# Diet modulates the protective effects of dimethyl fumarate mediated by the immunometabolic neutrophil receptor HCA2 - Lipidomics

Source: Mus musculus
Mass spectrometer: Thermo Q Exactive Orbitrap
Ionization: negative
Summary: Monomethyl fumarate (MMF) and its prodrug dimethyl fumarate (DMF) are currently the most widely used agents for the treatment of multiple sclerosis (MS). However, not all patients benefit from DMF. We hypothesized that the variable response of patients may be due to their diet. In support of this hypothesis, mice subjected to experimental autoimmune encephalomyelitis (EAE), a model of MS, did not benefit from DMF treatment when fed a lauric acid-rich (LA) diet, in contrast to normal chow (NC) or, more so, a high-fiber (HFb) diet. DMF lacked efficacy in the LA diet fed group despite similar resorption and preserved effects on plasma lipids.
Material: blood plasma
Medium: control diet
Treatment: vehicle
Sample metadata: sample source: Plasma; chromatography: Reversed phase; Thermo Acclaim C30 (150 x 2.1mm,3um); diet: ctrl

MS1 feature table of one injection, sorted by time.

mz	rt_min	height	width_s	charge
1353.7450	1.22	7.0e5	19	-
1573.8749	1.22	6.7e5	19	1
1309.7169	1.22	6.2e5	9	-
1397.7719	1.22	5.9e5	19	1
578.8677	1.22	5.3e5	10	-
510.8799	1.22	5.3e5	10	-
1563.8478	1.22	4.4e5	16	1
526.8545	1.22	3.0e5	10	-
1608.8754	1.22	2.5e5	14	-
594.8422	1.27	2.5e5	10	-
1389.7473	1.27	2.0e5	14	-
1653.9038	1.27	1.6e5	14	-
544.8782	1.27	1.5e5	13	-
349.0011	1.32	4.9e5	19	-
395.0959	1.32	4.2e5	13	-
1221.6676	1.36	2.7e5	22	-
253.0505	1.36	2.4e5	11	-
418.9995	1.40	5.9e5	8	-
428.1113	1.40	5.8e5	11	-
1441.7987	1.40	5.7e5	11	1
373.0029	1.40	4.9e5	8	-
351.0213	1.40	4.7e5	11	-
281.1391	1.40	4.0e5	11	-
414.9876	1.40	3.9e5	8	-
366.9855	1.40	3.8e5	11	-
1354.7510	1.40	3.7e5	11	-
313.0526	1.40	3.3e5	11	-
269.0453	1.40	2.7e5	13	-
430.9615	1.40	2.0e5	13	-
434.9735	1.40	2.0e5	8	-
273.1706	1.45	5.7e5	11	-
343.2123	1.45	3.0e5	11	-
361.2016	1.45	2.7e5	13	-
347.2437	1.45	2.5e5	10	-
496.2737	1.45	2.0e5	13	-
269.0756	1.45	2.0e5	11	-
368.9843	1.45	1.8e5	11	-
311.0194	1.45	1.6e5	13	-
283.0247	1.45	1.6e5	15	-
333.0231	1.45	1.5e5	13	-
